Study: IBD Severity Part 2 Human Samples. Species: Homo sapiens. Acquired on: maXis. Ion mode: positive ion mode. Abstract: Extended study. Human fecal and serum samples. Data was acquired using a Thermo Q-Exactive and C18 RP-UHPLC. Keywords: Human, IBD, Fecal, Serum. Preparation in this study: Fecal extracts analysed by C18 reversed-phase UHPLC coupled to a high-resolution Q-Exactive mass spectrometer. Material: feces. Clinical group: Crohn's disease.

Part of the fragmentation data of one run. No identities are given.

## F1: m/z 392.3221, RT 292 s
strong (> 30 %): 81.0701,93.0698,95.0857,105.0701,107.0851,109.1015,119.0862,121.1016,133.1008,135.1172,147.1172,149.1333,161.1333,201.1646,215.1792,247.1693,357.2792,374.3066

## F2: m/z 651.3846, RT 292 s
strong (> 30 %): 526.2910,527.2952
medium (10–30 %): 180.1017,383.1967,401.2070,466.2717,508.2804,524.2753
weak (≤ 10 %): 150.0920,234.1117,275.1763,343.1647,402.2137,490.2785,509.2878,512.2774,528.2962,609.3652

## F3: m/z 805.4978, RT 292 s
strong (> 30 %): 180.1022,305.1862,513.3072,514.3113
medium (10–30 %): 209.1286,306.1893,501.3069,502.3124
weak (≤ 10 %): 148.1116,165.1396,181.1061,192.1015,210.1325,293.1864,388.2238,515.3116,597.3644

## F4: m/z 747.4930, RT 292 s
strong (> 30 %): 134.0958,180.1020,305.1876,443.3017,444.3070,455.3015
medium (10–30 %): 151.1241,181.1046,456.3056
weak (≤ 10 %): 126.0910,330.2192,331.2147,445.3139,513.3079,514.3084,551.2493,744.3949,745.3286

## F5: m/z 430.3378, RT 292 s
strong (> 30 %): 136.1099,140.1076,161.1327,255.2109,273.2223,357.2769,412.3184
medium (10–30 %): 108.0821,109.1013,135.1172,145.1008,147.1158,159.1169,180.1031,187.1486,274.2247,374.3065,413.3255

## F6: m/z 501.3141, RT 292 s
strong (> 30 %): 148.1129,180.1032
medium (10–30 %): 162.1142
weak (≤ 10 %): 84.0813,95.0879,98.0967,126.0915,165.1407,168.1088,181.1080,192.1003,201.0472,237.0705,271.2092,299.1414,377.2035,499.3465,501.3217

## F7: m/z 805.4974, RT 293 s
strong (> 30 %): 180.1023,305.1864,513.3076,514.3104
medium (10–30 %): 148.1122,209.1288,501.3065
weak (≤ 10 %): 165.1382,181.1042,192.1022,210.1317,293.1869,306.1898,388.2232,389.2283,502.3100,515.3127

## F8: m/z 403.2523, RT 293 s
strong (> 30 %): 168.1022,180.1025,388.2237
medium (10–30 %): 148.1123,181.1057,293.1869,343.2023
weak (≤ 10 %): 108.0806,126.0917,150.0911,165.1409,169.1060,192.1021,209.1293,275.1766,344.2061,389.2256,401.2796

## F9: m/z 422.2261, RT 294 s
strong (> 30 %): 168.1017,180.1022
medium (10–30 %): 108.0805,275.1773,293.1870,295.1432,349.1445,367.1550
weak (≤ 10 %): 126.0897,127.0939,150.0917,169.1042,181.1046,343.1402,379.1536,397.1570,414.1716,415.1794

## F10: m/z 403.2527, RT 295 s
strong (> 30 %): 168.1021,180.1021,388.2234
medium (10–30 %): 148.1117,181.1066,293.1864,343.2024
weak (≤ 10 %): 108.0803,126.0913,162.1130,165.1387,169.1073,192.1040,209.1271,275.1741,389.2245,400.3578,401.2767

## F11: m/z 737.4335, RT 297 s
strong (> 30 %): 180.1032
medium (10–30 %): 293.1878,305.1836,433.2444,434.2359
weak (≤ 10 %): 168.1006,181.1049,304.1830,306.1866,349.1024,424.1555,544.2719,697.3562,701.2433,734.4770

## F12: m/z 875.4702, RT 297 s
strong (> 30 %): 334.1596,429.2238,447.2433,448.2450,689.3745,858.4278,859.4366
medium (10–30 %): 129.1026,180.1031,226.1187,243.1452,300.1705,430.2209,542.2965,748.3586,830.4382,847.4658,848.4871

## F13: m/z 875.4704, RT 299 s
strong (> 30 %): 180.1020,277.1683,290.1711,293.1889,303.1852,429.2182,464.1667,464.2206,501.2897,542.3121,571.3340,576.3373,585.3459,596.3400,630.2838,719.0433,858.4323,859.4262

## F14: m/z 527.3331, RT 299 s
strong (> 30 %): 342.2178,527.3264
medium (10–30 %): 343.2219,384.2263,402.2393,467.2976
weak (≤ 10 %): 112.0769,126.0893,150.0922,180.1007,259.1428,328.2007,329.2037,370.2119,385.2318,403.2405,440.2535,468.3067

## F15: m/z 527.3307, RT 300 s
strong (> 30 %): 342.2173
medium (10–30 %): 343.2254,384.2260,467.3008,527.3249
weak (≤ 10 %): 108.0826,126.0893,135.1183,145.1009,165.0888,180.1039,217.1443,316.2008,328.2017,330.2253,468.3017,496.2304,525.2923

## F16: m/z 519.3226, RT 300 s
strong (> 30 %): 447.2923,448.2971
medium (10–30 %): 126.0934,180.1024,517.3281
weak (≤ 10 %): 159.1179,164.0712,191.1485,251.1415,345.1561,406.3147,406.6778,449.2588,449.2984,499.3201,516.3833

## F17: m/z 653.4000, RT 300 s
strong (> 30 %): 180.1008,218.1178,236.1292
medium (10–30 %): 126.0935,219.1232,234.1137,237.1332,293.1892,315.1660,317.1815,359.2010,361.2097
weak (≤ 10 %): 166.0891,362.2172,510.2936,526.2975,635.3906,651.3917

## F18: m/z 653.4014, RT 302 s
strong (> 30 %): 218.1182,236.1286,317.1855
medium (10–30 %): 219.1210,234.1122,237.1323,318.1867,361.2118
weak (≤ 10 %): 126.0908,133.0862,168.1007,176.1056,235.1160,343.2016,359.1946,470.2664,508.2835,510.2948

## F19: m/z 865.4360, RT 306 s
strong (> 30 %): 595.3478,596.3516
medium (10–30 %): 448.1580
weak (≤ 10 %): 305.1819,558.1752,561.7613,570.3157,593.3430,700.1423,772.9791,862.5013,865.4359

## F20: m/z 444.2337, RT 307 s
strong (> 30 %): 148.0746,202.0851,315.1660
medium (10–30 %): 107.0858,108.0813,119.0849,130.0648,142.9395,166.0880,187.1471,190.0859,203.0870,255.2100,283.1749,316.1672,319.1415,335.2316,349.1367

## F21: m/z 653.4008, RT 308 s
strong (> 30 %): 236.1284
medium (10–30 %): 237.1318,361.2124
weak (≤ 10 %): 126.0920,134.0966,176.1070,194.1174,218.1174,362.2149

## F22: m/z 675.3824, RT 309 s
strong (> 30 %): 315.1672,383.1952,617.3304
medium (10–30 %): 258.1105,384.1975,492.2469,618.3340,675.3727
weak (≤ 10 %): 180.1021,202.0845,236.1284,316.1728,321.1922,327.1702,367.1635,493.2488,619.3362,633.3044

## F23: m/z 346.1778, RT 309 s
strong (> 30 %): 108.0807,168.1018,274.0758,292.0862
medium (10–30 %): 126.0907,150.0893,169.1057,224.0590,236.1299,293.0922,310.0965
weak (≤ 10 %): 130.0655,134.0948,202.0813,206.0516,233.1573,242.0661,275.0763

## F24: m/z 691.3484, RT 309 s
strong (> 30 %): 180.1012,508.2136,633.2943,634.2978
medium (10–30 %): 383.1256,401.1398,509.2158
weak (≤ 10 %): 126.0936,168.1021,202.0837,236.1265,397.2021,400.2222,401.2181,417.1660,510.2209,526.2322,635.3028

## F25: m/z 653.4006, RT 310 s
strong (> 30 %): 236.1288
medium (10–30 %): 237.1324,361.2125
weak (≤ 10 %): 126.0918,176.1070,194.1179,218.1178,362.2152

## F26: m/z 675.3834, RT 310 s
strong (> 30 %): 383.1948,617.3312
medium (10–30 %): 236.1289,258.1098,315.1697,384.1982,492.2484,618.3362
weak (≤ 10 %): 202.0848,259.1151,316.1725,327.1691,367.1654,385.2002,493.2487,573.3421,619.3447,633.2958

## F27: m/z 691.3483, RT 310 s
strong (> 30 %): 180.1015,508.2122,633.2950,634.2981
medium (10–30 %): 400.2219,401.1381,417.1696,509.2160,526.2216
weak (≤ 10 %): 293.1911,305.1901,367.1515,383.1301,402.1373,438.6582,527.2189,617.3374,635.3011

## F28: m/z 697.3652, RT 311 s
strong (> 30 %): 405.1770
medium (10–30 %): 280.0900,406.1743,514.2294,611.2529,637.3312,639.3195,640.3154,677.3378,678.3511,695.4098,697.3585
weak (≤ 10 %): 168.1063,236.1267,275.1968,407.1808,576.2355,612.2504

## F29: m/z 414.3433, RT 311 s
strong (> 30 %): 161.1328,180.0999,242.0713,255.2094,271.2043,273.2223,396.3282,397.3297,398.3398
medium (10–30 %): 83.0870,107.0825,133.1023,147.1146,168.1062,171.1173,213.1608,254.1988,274.0727

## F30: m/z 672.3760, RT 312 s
strong (> 30 %): 383.1949,617.3303
medium (10–30 %): 236.1264,384.1984,618.3325
weak (≤ 10 %): 258.1083,315.1682,361.2148,362.2106,492.2454,625.2648,633.2906,634.3031

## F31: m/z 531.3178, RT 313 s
strong (> 30 %): 85.0288,309.2079,531.3107
medium (10–30 %): 98.0984,109.1008,144.1014,157.1345,168.1009,310.2066
weak (≤ 10 %): 95.0865,130.0516,130.0893,147.1164,180.1008,189.1603,199.1492,207.1758,529.3124

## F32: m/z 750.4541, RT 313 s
strong (> 30 %): 180.1021,305.1884
medium (10–30 %): 166.0861,458.2636
weak (≤ 10 %): 126.0932,129.0538,154.0865,163.0868,167.0872,181.1066,293.1844,306.1905,315.1667,319.2013,361.2053,455.2679,456.2590,649.2981

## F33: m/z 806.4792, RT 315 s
strong (> 30 %): 180.1024,514.2948,515.2950
medium (10–30 %): 210.1109,305.1846
weak (≤ 10 %): 126.0926,161.0950,181.1021,306.1887,389.2053,420.2197,502.3268,516.2971,571.2921,613.2953,623.1660,730.5026,803.4208

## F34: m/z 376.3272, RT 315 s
strong (> 30 %): 81.0703,93.0694,95.0860,107.0851,109.1014,121.1017,135.1171,149.1323,163.1480,359.2957
medium (10–30 %): 123.1166,133.1005,147.1166,161.1326,177.1282,195.1378,203.1785,249.1865

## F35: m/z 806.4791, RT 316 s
strong (> 30 %): 180.1014,514.2919
medium (10–30 %): 210.1147,305.1851,515.2950
weak (≤ 10 %): 158.9626,168.1017,181.1076,206.0756,293.1897,306.1907,389.2055,390.2082,502.2788,516.2974,600.2880,647.8053,804.3787

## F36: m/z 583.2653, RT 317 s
strong (> 30 %): 297.1247,583.2567
medium (10–30 %): 180.1043,298.1291,299.1367
weak (≤ 10 %): 127.0961,142.9413,162.1136,168.1026,181.1110,253.1295,271.1065,285.1221,301.1562,379.0033,388.1668,523.2267,581.3228

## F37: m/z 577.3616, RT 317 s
strong (> 30 %): 505.3341,577.3547
medium (10–30 %): 180.1028,506.3401
weak (≤ 10 %): 85.0667,109.1013,130.0901,168.1028,297.1406,303.1678,339.1435,390.3568,402.2646,464.2102,520.8162,537.2931,539.3107,575.2965

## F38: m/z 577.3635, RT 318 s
strong (> 30 %): 505.3347,577.3555
medium (10–30 %): 506.3415
weak (≤ 10 %): 162.1101,168.1032,180.1010,181.0971,229.1023,286.1352,297.1555,305.1853,459.2125,507.3410,521.3007,537.2463,541.2659,575.3304

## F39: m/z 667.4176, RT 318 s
strong (> 30 %): 250.1444
medium (10–30 %): 251.1454,375.2260
weak (≤ 10 %): 126.0891,173.0946,176.1088,180.1024,194.1199,232.1329,233.1366,252.1515,293.1860,319.2029,345.1993,376.2321,470.2721,558.0192,650.4027

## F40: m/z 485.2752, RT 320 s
strong (> 30 %): 162.1125
medium (10–30 %): 163.1137,180.1024,426.1941
weak (≤ 10 %): 83.0848,84.0805,85.0280,103.0394,123.0844,147.1158,165.0934,210.0515,339.2751,342.1767,356.8791

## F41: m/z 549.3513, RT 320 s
strong (> 30 %): 180.1021,257.1656
medium (10–30 %): 134.0963,181.1054
weak (≤ 10 %): 245.1628,255.1528,258.1690,299.1749,305.1832,424.2626,547.3299,549.3489

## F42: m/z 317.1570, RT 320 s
strong (> 30 %): 180.1021
medium (10–30 %): 206.0473,222.0446,224.0591,242.0709
weak (≤ 10 %): 124.0763,127.0944,135.1168,138.0924,147.1166,159.1159,173.1369,181.1068,201.1620,240.0549,257.2268,283.2442,284.2472

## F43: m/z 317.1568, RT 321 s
strong (> 30 %): 180.1022
medium (10–30 %): 206.0505,222.0411,224.0587,240.0562
weak (≤ 10 %): 95.0860,107.0872,124.0776,135.1164,159.1174,166.0970,175.1493,181.1040,204.0341,207.0513,225.1149,242.0683,258.0648

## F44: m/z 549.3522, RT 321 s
strong (> 30 %): 180.1027,257.1656
medium (10–30 %): 134.0969,181.1052
weak (≤ 10 %): 121.1012,126.0904,168.1068,173.1346,182.1049,255.1523,256.1508,258.1721,279.2306,305.1868,424.2605,546.3223,547.3528

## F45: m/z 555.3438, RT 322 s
strong (> 30 %): 180.1020
medium (10–30 %): 168.1013,293.1877,305.1858,513.3053,514.3086,525.3062
weak (≤ 10 %): 126.0911,169.1069,181.1067,209.1287,221.1295,233.1658,275.1745,294.1923,388.2227,501.3067,502.3165

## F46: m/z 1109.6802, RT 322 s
strong (> 30 %): 501.3071,513.3098,805.4839,806.4893,817.4885
medium (10–30 %): 502.3076,514.3099,617.3295,818.4827
weak (≤ 10 %): 305.1834,470.2651,503.3078,595.3098,595.3521,804.4735,807.5126,819.4608,843.6782

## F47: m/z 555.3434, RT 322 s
strong (> 30 %): 180.1027,293.1873
medium (10–30 %): 168.1014,305.1867,513.3085
weak (≤ 10 %): 126.0919,131.0718,148.1115,150.0920,181.1064,209.1295,210.1316,221.1295,294.1907,388.2241,501.3089,514.3141,525.3027

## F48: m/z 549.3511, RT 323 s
strong (> 30 %): 180.1028,257.1647
medium (10–30 %): 134.0967,300.1842
weak (≤ 10 %): 133.0888,168.0995,181.1043,255.1488,258.1607,295.1505,301.1824,424.2590,465.2471,483.2230,511.3069,529.3028,547.3267,547.3560

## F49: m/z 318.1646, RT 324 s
strong (> 30 %): 180.1020,206.0492
medium (10–30 %): 181.1056,224.0598,242.0701
weak (≤ 10 %): 83.0856,121.0891,126.0909,138.0905,207.0509,225.0643,243.0720

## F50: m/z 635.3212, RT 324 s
strong (> 30 %): 180.1018,331.1336,349.1450,367.1548,456.2153,510.2256
medium (10–30 %): 350.1481,368.1571,385.1475,457.2234,511.2324
weak (≤ 10 %): 224.0643,332.1386,343.1406,369.1597,379.1597,403.1552,466.2359

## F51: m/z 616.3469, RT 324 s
strong (> 30 %): 180.1022,315.1683,327.1685
medium (10–30 %): 202.0847,305.1860,316.1716
weak (≤ 10 %): 148.0732,181.1061,306.1897,313.1530,325.1526,328.1722,456.2183,510.2294,511.2328

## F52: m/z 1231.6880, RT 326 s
strong (> 30 %): 619.3469,635.3118,641.3309,1229.6462
medium (10–30 %): 510.2251,620.3486,636.3102,637.3142,639.3118
weak (≤ 10 %): 305.1852,597.3628,617.3319,633.2932,642.3289,927.4947,939.4792,1217.6874

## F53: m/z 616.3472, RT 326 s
strong (> 30 %): 180.1023,315.1681,327.1680
medium (10–30 %): 202.0842,305.1866,316.1719
weak (≤ 10 %): 148.0732,181.1055,306.1892,328.1713,456.2193,510.2272,511.2302

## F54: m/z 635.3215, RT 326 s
strong (> 30 %): 180.1019,331.1341,349.1433,367.1541,456.2179,510.2281,635.3125
medium (10–30 %): 368.1570,385.1428,457.2222,511.2327
weak (≤ 10 %): 332.1387,343.1405,350.1464,361.1474,386.1500,403.1484,512.2247

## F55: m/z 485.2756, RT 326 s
strong (> 30 %): 162.1127
medium (10–30 %): 163.1158,426.1900
weak (≤ 10 %): 85.0285,103.0390,180.1037,324.1627,342.1734,427.1953

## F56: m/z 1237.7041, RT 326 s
strong (> 30 %): 619.3480,620.3481,641.3275,642.3300,1233.6772
medium (10–30 %): 1234.6766,1235.6642
weak (≤ 10 %): 315.1743,617.3320,621.3284,635.3138,636.3069,637.3127,639.3117,643.3373,1217.6770,1218.6980,1232.6755

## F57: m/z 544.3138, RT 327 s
strong (> 30 %): 162.1126
medium (10–30 %): 163.1162,485.2307
weak (≤ 10 %): 103.0402,180.1019,341.1904,383.1997

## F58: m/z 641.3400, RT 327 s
strong (> 30 %): 180.1020,224.0652,337.1502,621.3243
medium (10–30 %): 315.1685,338.1519,355.1620,514.2528,622.3293
weak (≤ 10 %): 212.0642,349.1525,350.1508,367.1622,371.1443,497.2415,515.2511,516.2417,624.3381

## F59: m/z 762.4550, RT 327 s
strong (> 30 %): 180.1013,470.2633
medium (10–30 %): 166.0874,305.1849,345.1776,351.1890,369.1983,467.1676,471.2675
weak (≤ 10 %): 181.1077,333.1711,370.2099,431.1552,449.1668,469.2814,472.2715,475.1745,635.3112

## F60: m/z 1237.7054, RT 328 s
strong (> 30 %): 619.3451,641.3313,642.3328
medium (10–30 %): 620.3503,1233.6774,1234.6787,1235.6672
weak (≤ 10 %): 305.2002,598.3528,617.3245,621.3606,635.3152,636.3172,639.3094,643.3447

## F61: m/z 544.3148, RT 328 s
strong (> 30 %): 162.1126
medium (10–30 %): 163.1140,180.1016,485.2319
weak (≤ 10 %): 103.0375,126.0893,181.1046,255.1471,280.1756,341.1899,367.1572,383.2042,429.2376,447.2438,465.2548,486.2299,515.2344,541.2890

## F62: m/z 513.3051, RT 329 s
strong (> 30 %): 180.1023,465.2526,493.2480
medium (10–30 %): 181.1051,349.1437,429.2322,447.2419,466.2573,475.2360
weak (≤ 10 %): 318.1595,331.1336,355.2596,367.1549,413.2639,448.2546,467.2638,511.2761,511.3385

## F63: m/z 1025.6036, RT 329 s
strong (> 30 %): 635.3109,636.3146
medium (10–30 %): 637.3179
weak (≤ 10 %): 438.2587,465.2661,510.2173,613.3057,633.2935,638.3361,639.3184,641.3309,653.3121

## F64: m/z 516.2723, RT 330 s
strong (> 30 %): 447.2431,465.2540,466.2538
medium (10–30 %): 180.1001,413.2358,429.2326,431.2490,449.2581
weak (≤ 10 %): 179.1070,181.1016,411.2184,412.2282,430.2339,445.2286,448.2429,463.2361,467.2502,494.2608

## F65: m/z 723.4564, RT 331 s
strong (> 30 %): 277.2171,278.2201,295.2256
medium (10–30 %): 179.1441,180.1013,241.2001,259.2026,296.2344
weak (≤ 10 %): 125.0941,149.0206,161.1347,165.1225,171.1036,232.9034,357.1838,375.1815,393.1925,720.4164

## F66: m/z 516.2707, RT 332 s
strong (> 30 %): 429.2323,465.2538
medium (10–30 %): 430.2331,431.2461,447.2411,448.2463,449.2677,466.2605,467.2682,514.3591
weak (≤ 10 %): 144.1024,155.0861,180.1046,187.1526,385.2060,413.2371,450.2583,464.2328

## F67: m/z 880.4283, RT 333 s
strong (> 30 %): 308.1265,310.1421
medium (10–30 %): 311.1455,326.1363
weak (≤ 10 %): 309.1297,327.1410,593.2599

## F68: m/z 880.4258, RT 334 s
strong (> 30 %): 308.1270,310.1413
medium (10–30 %): 309.1302,311.1454
weak (≤ 10 %): 326.1323,593.2606,595.2775

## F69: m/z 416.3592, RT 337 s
strong (> 30 %): 255.2116
medium (10–30 %): 105.0707,107.0856,121.1019,133.1014,145.1012,147.1168,159.1161,161.1317,173.1330,256.2157,273.2223,357.2776,398.3419,399.3484
weak (≤ 10 %): 95.0861,211.1456,274.2238

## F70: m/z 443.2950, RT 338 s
strong (> 30 %): 153.1000,235.1052,440.3515
medium (10–30 %): 81.0715,93.0690,135.0802,147.1182,154.1064,165.0880,175.1047,181.0338,189.0877,213.1610,236.1098,251.1810,425.2769,426.2769,441.3570

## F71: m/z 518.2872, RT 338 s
strong (> 30 %): 413.2395,431.2507,449.2549,467.2692
medium (10–30 %): 262.2544,395.2281,414.2376,432.2504,447.2437,448.2506,450.2578,465.2535,468.2657
weak (≤ 10 %): 180.1051,250.2561,464.2389,495.2776,516.3679

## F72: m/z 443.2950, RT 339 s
strong (> 30 %): 95.0854,133.1019,147.1157,153.1007,169.0510,235.1080,429.2313,440.3592,441.3530
medium (10–30 %): 109.1022,135.1161,159.1180,165.0887,189.0896,279.1282,301.1513,386.2325,405.2758

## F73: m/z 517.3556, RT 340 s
strong (> 30 %): 429.2314,447.2413,465.2527,517.3519
medium (10–30 %): 411.2147,413.2365,430.2378,431.2461,448.2480,449.2566,466.2578,467.2645,515.3381
weak (≤ 10 %): 180.1005,412.2220,463.2424,468.2556,483.2619

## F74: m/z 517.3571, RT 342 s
strong (> 30 %): 429.2318,447.2435,465.2513,466.2549
medium (10–30 %): 411.2172,413.2474,431.2430,448.2481,449.2584,467.2623,473.2952,491.2962,515.3351,515.3785
weak (≤ 10 %): 187.1488,430.2394,432.2541,468.2715
